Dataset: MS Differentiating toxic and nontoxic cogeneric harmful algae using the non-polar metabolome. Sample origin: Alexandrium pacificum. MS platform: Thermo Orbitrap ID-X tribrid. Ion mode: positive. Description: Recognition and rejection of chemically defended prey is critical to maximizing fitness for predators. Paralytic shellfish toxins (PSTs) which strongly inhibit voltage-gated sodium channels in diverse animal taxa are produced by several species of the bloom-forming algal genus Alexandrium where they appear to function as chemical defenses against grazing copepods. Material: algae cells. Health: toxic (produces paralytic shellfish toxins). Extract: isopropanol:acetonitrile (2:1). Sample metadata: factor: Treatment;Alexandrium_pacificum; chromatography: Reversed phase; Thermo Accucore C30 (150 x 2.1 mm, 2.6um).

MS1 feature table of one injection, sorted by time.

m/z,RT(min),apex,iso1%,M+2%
619.418,2.50,1.0e6,47,-
804.562,2.50,9.8e5,-,-
606.440,2.50,8.9e5,36,-
876.662,2.50,8.8e5,45,-
788.567,2.50,8.7e5,71,-
642.494,2.50,8.1e5,-,-
614.463,2.50,7.4e5,46,-
496.472,2.50,5.8e5,-,-
568.530,2.50,5.8e5,-,-
652.500,2.51,3.0e6,42,-
431.384,2.51,2.6e6,-,-
705.434,2.51,1.4e6,39,-
407.313,2.51,1.4e6,-,-
520.421,2.51,8.6e5,41,-
484.436,2.51,7.6e5,-,-
512.467,2.51,7.6e5,38,-
430.389,2.51,6.8e5,-,-
645.413,2.51,6.7e5,-,-
596.525,2.51,5.8e5,-,-
404.373,2.52,2.6e6,26,-
510.436,2.52,1.6e6,27,-
405.213,2.52,7.5e5,-,-
640.457,2.52,7.1e5,40,-
317.247,2.52,7.0e5,-,-
786.552,2.52,6.9e5,56,-
473.431,2.53,9.7e5,31,-
832.636,2.53,9.1e5,50,-
600.447,2.53,6.7e5,-,-
476.395,2.53,6.6e5,-,-
854.614,2.53,6.2e5,65,-
628.476,2.53,5.8e5,-,-
579.412,2.53,5.7e5,-,-
504.368,2.53,5.1e5,-,-
500.374,2.54,4.0e6,34,-
728.510,2.54,2.2e6,46,-
361.331,2.54,1.0e6,25,-
602.442,2.54,9.8e5,40,-
671.513,2.54,9.1e5,51,42
950.635,2.54,6.6e5,63,-
607.397,2.54,6.2e5,-,-
505.329,2.54,6.0e5,-,-
962.648,2.55,3.5e6,53,35
934.617,2.55,2.4e6,61,39
917.591,2.55,2.3e6,62,23
466.410,2.55,1.9e6,29,-
788.610,2.55,1.1e6,-,-
787.620,2.55,7.9e5,50,-
744.583,2.56,7.4e5,46,-
609.477,2.56,6.8e5,-,-
813.573,2.56,5.5e5,54,-
803.651,2.57,1.9e6,48,13
730.525,2.57,1.4e6,44,-
791.560,2.57,6.0e5,78,-
422.384,2.57,1.2e6,28,-
772.572,2.57,9.0e5,58,-
700.557,2.57,7.6e5,37,-
312.326,2.57,7.0e5,32,-
786.588,2.57,6.3e5,64,-
658.468,2.57,5.6e5,-,-
702.494,2.58,1.8e6,43,-
744.481,2.58,1.2e6,38,-
747.534,2.58,1.0e6,63,-
769.547,2.58,8.4e5,73,-
707.450,2.58,5.7e5,52,-
949.561,2.59,1.3e6,-,-
395.388,2.60,2.8e6,23,-
776.462,2.60,2.1e6,39,9
412.415,2.60,9.2e5,22,-
440.446,2.60,6.8e5,23,-
656.531,2.60,6.6e5,-,-
678.494,2.61,1.9e6,42,-
564.447,2.61,1.9e6,29,-
546.437,2.61,1.4e6,38,-
378.358,2.61,1.2e6,-,-
725.521,2.61,1.1e6,80,-
293.248,2.61,8.3e5,-,-
806.557,2.61,6.3e5,-,-
706.525,2.61,5.1e5,51,-
436.342,2.62,2.3e6,-,-
478.389,2.62,1.5e6,-,-
767.509,2.62,1.3e6,54,95
703.508,2.62,1.3e6,71,-
776.438,2.62,1.3e6,32,33
510.488,2.62,5.5e5,-,-
442.473,2.63,3.8e6,29,-
683.450,2.63,2.0e6,37,-
681.495,2.63,1.8e6,90,-
612.505,2.63,7.1e5,-,-
342.350,2.63,6.7e5,-,-
992.682,2.64,2.4e6,65,20
936.569,2.64,2.3e6,66,20
657.497,2.64,1.9e6,50,39
848.513,2.64,1.9e6,43,-
753.612,2.64,1.8e6,51,-
455.334,2.64,1.7e6,26,-
826.604,2.64,1.5e6,39,-
284.295,2.64,1.5e6,-,-
385.390,2.64,1.4e6,20,-
659.482,2.64,1.2e6,88,-
465.430,2.64,9.0e5,45,-
806.534,2.64,8.2e5,47,-
525.355,2.64,8.0e5,-,-
744.541,2.64,7.5e5,-,-
409.368,2.64,7.5e5,-,-
482.457,2.64,7.2e5,-,-
745.502,2.64,7.2e5,35,-
747.481,2.64,7.0e5,-,-
726.494,2.64,7.0e5,-,-
786.594,2.64,6.4e5,-,-
852.599,2.64,6.1e5,61,-
702.214,2.64,5.7e5,-,-
645.470,2.64,5.6e5,-,-
874.529,2.64,5.5e5,-,-
922.560,2.64,5.2e5,50,-
703.680,2.65,2.8e6,44,-
810.573,2.65,1.9e6,48,-
754.526,2.65,1.3e6,53,-
759.481,2.65,1.2e6,40,-
804.562,2.65,9.7e5,-,-
869.574,2.65,9.5e5,45,38
889.602,2.65,9.1e5,-,-
830.578,2.65,7.4e5,47,-
665.439,2.65,6.8e5,-,-
808.557,2.65,6.5e5,-,-
461.360,2.65,6.0e5,-,-
495.441,2.65,5.9e5,-,-
826.532,2.65,5.5e5,-,-
173.448,2.65,5.5e5,-,-
740.546,2.65,5.4e5,-,-
744.599,2.65,5.4e5,-,-
343.263,2.66,8.6e5,26,-
768.584,2.66,8.1e5,53,-
868.570,2.66,7.9e5,-,-
1880.607,2.66,7.1e5,-,-
1885.061,2.66,7.1e5,-,-
742.568,2.66,7.0e5,-,-
880.594,2.66,6.5e5,-,-
439.378,2.66,6.2e5,-,-
333.242,2.66,5.4e5,-,-
1256.903,2.66,5.1e5,84,-
704.510,2.67,1.8e6,46,-
755.521,2.67,1.3e6,35,-
854.636,2.67,7.7e5,53,-
990.703,2.67,6.9e5,72,-
1018.646,2.67,6.5e5,52,-
709.465,2.67,6.1e5,-,-
360.290,2.67,5.5e5,-,-
1032.662,2.67,5.3e5,60,-
798.588,2.68,2.5e6,62,14
976.599,2.68,1.9e6,61,24
888.599,2.68,1.7e6,-,-
788.567,2.68,1.2e6,50,-
668.489,2.68,1.1e6,46,-
684.484,2.68,1.1e6,52,-
659.450,2.68,1.1e6,54,35
621.520,2.68,1.0e6,40,-
637.468,2.68,1.0e6,50,-
644.489,2.68,9.8e5,30,-
666.473,2.68,7.8e5,57,-
173.448,2.68,6.8e5,-,-
615.455,2.68,6.4e5,102,-
520.421,2.68,6.2e5,-,-
525.376,2.68,6.0e5,-,-
1217.832,2.68,5.2e5,90,-
830.614,2.68,3.9e6,43,11
756.541,2.68,2.4e6,38,-
766.583,2.68,1.5e6,58,-
812.604,2.68,1.4e6,70,-
864.693,2.68,1.3e6,67,-
502.410,2.68,1.2e6,52,-
607.436,2.68,1.0e6,41,-
698.542,2.68,9.6e5,31,-
642.473,2.68,8.7e5,45,-
974.564,2.68,7.8e5,68,-
671.429,2.68,7.1e5,-,-
703.497,2.68,6.7e5,-,-
847.666,2.68,5.3e5,-,-
708.484,2.69,2.3e6,44,11
869.648,2.69,2.1e6,54,15
654.494,2.69,1.2e6,50,-
690.473,2.69,8.3e5,-,-
1212.877,2.69,6.6e5,101,-
561.415,2.69,5.6e5,33,-
1173.806,2.69,5.5e5,-,-
828.599,2.70,1.8e6,60,-
593.442,2.70,1.7e6,43,-
724.557,2.70,1.5e6,41,20
1168.851,2.70,9.4e5,61,-
507.366,2.70,8.2e5,31,-
673.444,2.70,8.1e5,63,-
713.439,2.70,8.1e5,68,-
881.648,2.70,7.5e5,-,-
659.471,2.70,6.3e5,-,-
502.389,2.70,6.1e5,-,-
661.487,2.70,5.5e5,-,-
656.510,2.71,3.1e6,41,-
730.583,2.71,2.5e6,46,11
698.557,2.71,2.4e6,43,13
792.541,2.71,1.5e6,57,-
712.573,2.71,1.5e6,47,-
